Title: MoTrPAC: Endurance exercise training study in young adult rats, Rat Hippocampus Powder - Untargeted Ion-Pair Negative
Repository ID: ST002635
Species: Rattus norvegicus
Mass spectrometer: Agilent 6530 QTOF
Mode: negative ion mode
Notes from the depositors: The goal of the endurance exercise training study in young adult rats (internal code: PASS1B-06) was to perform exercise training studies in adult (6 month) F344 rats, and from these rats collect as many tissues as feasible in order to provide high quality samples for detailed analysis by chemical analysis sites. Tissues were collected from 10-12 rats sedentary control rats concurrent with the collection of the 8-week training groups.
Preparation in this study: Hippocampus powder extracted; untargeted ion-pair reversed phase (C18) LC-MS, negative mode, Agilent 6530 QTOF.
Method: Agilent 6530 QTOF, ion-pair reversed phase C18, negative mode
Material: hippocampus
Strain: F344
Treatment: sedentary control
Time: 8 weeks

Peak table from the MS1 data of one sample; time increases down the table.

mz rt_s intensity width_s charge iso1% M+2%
1016.967 403 3.0e3 6 1 36 -
724.995 403 2.9e3 6 - - -
844.954 403 2.4e3 8 - - -
386.986 403 2.2e3 7 - - -
1075.037 403 2.0e3 4 - - -
1179.017 403 2.0e3 5 - - -
985.024 403 1.8e3 5 - - -
570.954 403 1.8e3 5 - - -
1194.996 403 1.8e3 6 - - -
401.025 403 1.8e3 5 - - -
491.055 403 1.7e3 6 - - -
946.988 403 1.6e3 7 - - -
841.009 403 1.4e3 7 - - -
768.961 403 1.3e3 6 - - -
932.973 403 1.3e3 7 - - -
1126.971 403 1.2e3 9 - - -
1158.910 403 1.1e3 8 - - -
1188.981 403 1.1e3 5 - - -
437.056 403 1.1e3 9 - - -
666.057 403 1.1e3 6 - - -
461.046 403 1.1e3 5 - - -
1069.017 403 1.0e3 4 - - -
961.027 403 9.8e2 8 - - -
1101.036 403 9.8e2 7 - - -
1163.051 403 9.5e2 4 - - -
656.974 404 4.2e3 8 1 19 -
634.992 404 3.9e3 7 - - -
472.063 404 3.7e3 6 1 26 -
918.992 404 3.4e3 7 - - -
1091.004 404 3.3e3 6 1 94 39
78.960 404 3.1e3 11 - - -
1013.023 404 2.8e3 7 1 27 -
897.007 404 2.7e3 5 - - -
1112.988 404 2.7e3 6 1 47 -
1185.035 404 2.7e3 6 - - -
300.049 404 2.3e3 6 - - -
822.973 404 2.3e3 6 - - -
440.991 404 2.2e3 6 - - -
1110.996 404 2.0e3 7 1 40 -
1044.965 404 1.9e3 7 - - -
1136.930 404 1.8e3 6 - - -
1134.972 404 1.6e3 6 - - -
1060.929 404 1.6e3 7 - - -
672.941 404 1.6e3 10 - - -
534.187 404 1.4e3 6 - - -
1132.975 404 1.2e3 7 1 42 -
560.950 404 1.2e3 8 - - -
398.941 404 9.3e2 8 - - -
850.969 405 3.2e3 7 1 22 29
746.978 405 3.1e3 8 - - -
752.993 405 3.1e3 8 - - -
1038.949 405 3.0e3 7 - - -
940.976 405 2.1e3 8 - - -
96.970 405 1.8e3 31 - - -
1119.000 405 1.8e3 9 1 36 -
574.964 405 1.6e3 7 - - -
1001.000 405 1.6e3 10 - - -
350.977 405 1.3e3 8 - - -
1142.944 405 1.2e3 8 - - -
341.005 405 1.2e3 6 - - -
570.280 405 1.0e3 7 - - -
1056.922 405 1.0e3 5 - - -
484.958 406 2.3e3 6 - - -
477.016 406 1.9e3 9 - - -
866.936 406 1.7e3 7 - - -
948.949 406 1.7e3 8 - - -
678.955 406 1.7e3 8 - - -
492.982 406 1.6e3 7 - - -
942.932 406 1.6e3 8 - - -
580.981 406 1.4e3 7 - - -
116.929 406 1.4e3 13 - - -
964.912 406 1.3e3 8 - - -
970.928 406 1.1e3 9 - - -
792.899 407 1.0e3 8 - - -
513.014 407 9.7e2 7 - - -
389.097 408 4.2e3 5 - - -
964.053 408 2.2e3 6 - - -
411.076 408 1.9e3 5 - - -
1098.023 408 1.6e3 8 - - -
829.989 408 1.4e3 8 - - -
1076.041 408 1.4e3 8 - - -
1195.147 409 3.5e3 4 1 70 -
844.098 409 3.5e3 4 - - -
760.102 409 3.5e3 3 - - -
1121.108 409 3.3e3 4 - - -
1039.100 409 3.2e3 6 - - -
792.045 409 3.2e3 4 - - -
943.079 409 2.9e3 4 - - -
949.095 409 2.6e3 6 - - -
620.029 409 2.5e3 4 - - -
770.064 409 2.4e3 4 - - -
1189.133 409 2.0e3 4 - - -
486.049 409 1.7e3 17 - - -
103.040 409 1.5e3 7 - - -
868.093 409 1.4e3 13 - - -
1015.114 409 1.3e3 5 - - -
130.944 409 1.3e3 16 - - -
1061.080 409 1.2e3 12 - - -
1158.203 410 4.4e3 5 1 51 46
1023.133 410 4.0e3 4 1 56 -
